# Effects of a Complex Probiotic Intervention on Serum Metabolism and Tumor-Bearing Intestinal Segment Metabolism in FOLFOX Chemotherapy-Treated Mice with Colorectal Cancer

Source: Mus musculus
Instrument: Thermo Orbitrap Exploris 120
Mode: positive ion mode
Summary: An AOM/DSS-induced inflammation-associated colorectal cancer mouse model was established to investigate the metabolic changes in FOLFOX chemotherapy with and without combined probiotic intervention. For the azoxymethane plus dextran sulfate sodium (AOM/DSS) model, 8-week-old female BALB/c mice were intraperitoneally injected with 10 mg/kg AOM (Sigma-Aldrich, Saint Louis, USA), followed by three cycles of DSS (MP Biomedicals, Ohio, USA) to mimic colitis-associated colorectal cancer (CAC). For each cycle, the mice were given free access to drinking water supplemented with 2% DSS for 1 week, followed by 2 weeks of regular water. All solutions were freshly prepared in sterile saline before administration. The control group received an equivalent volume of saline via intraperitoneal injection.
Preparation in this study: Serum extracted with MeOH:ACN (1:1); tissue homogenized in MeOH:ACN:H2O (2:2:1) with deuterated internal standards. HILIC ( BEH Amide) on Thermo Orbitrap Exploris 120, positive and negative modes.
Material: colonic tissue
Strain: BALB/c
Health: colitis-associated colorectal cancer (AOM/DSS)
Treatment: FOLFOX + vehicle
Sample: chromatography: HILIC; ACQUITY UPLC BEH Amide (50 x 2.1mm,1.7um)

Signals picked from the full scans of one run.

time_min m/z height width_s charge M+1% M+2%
1.14 836.100 1.1e5 4 - - -
1.14 835.100 1.1e5 4 - - -
1.14 98.096 8.0e4 25 - - -
1.14 834.101 7.9e4 5 - - -
1.16 823.067 2.5e5 8 - - -
1.16 420.550 1.3e5 7 - - -
1.16 673.095 1.3e5 3 - - -
1.16 307.074 1.2e5 4 - - -
1.16 715.128 1.1e5 7 - - -
1.16 548.066 9.8e4 7 - - -
1.16 196.067 8.2e4 8 - - -
1.16 394.352 8.1e4 31 - - -
1.16 601.068 7.8e4 7 - - -
1.17 446.053 1.2e6 8 - - -
1.17 79.230 1.1e6 8 - - -
1.17 79.008 9.4e5 8 - - -
1.17 499.057 9.0e5 6 1 9 82
1.17 79.452 8.8e5 8 - - -
1.17 660.063 8.5e5 7 1 8 73
1.17 391.053 7.4e5 9 - - -
1.17 393.050 7.0e5 9 - - -
1.17 289.041 6.9e5 8 - - -
1.17 551.061 6.5e5 8 - - -
1.17 79.674 4.8e5 6 - - -
1.17 656.069 4.4e5 8 - - -
1.17 442.059 3.7e5 8 - - -
1.17 723.052 3.5e5 9 - - -
1.17 503.051 3.1e5 9 - - -
1.17 819.072 3.0e5 8 1 19 98
1.17 495.062 2.4e5 9 - - -
1.17 79.896 2.0e5 7 - - -
1.17 417.555 1.4e5 8 - - -
1.17 365.550 1.3e5 7 - - -
1.17 549.064 1.3e5 5 - - -
1.17 397.044 1.3e5 6 - - -
1.17 337.050 1.3e5 7 - - -
1.17 713.566 1.2e5 7 - - -
1.17 473.553 1.1e5 6 - - -
1.17 553.558 1.1e5 6 - - -
1.17 179.063 1.0e5 28 - - -
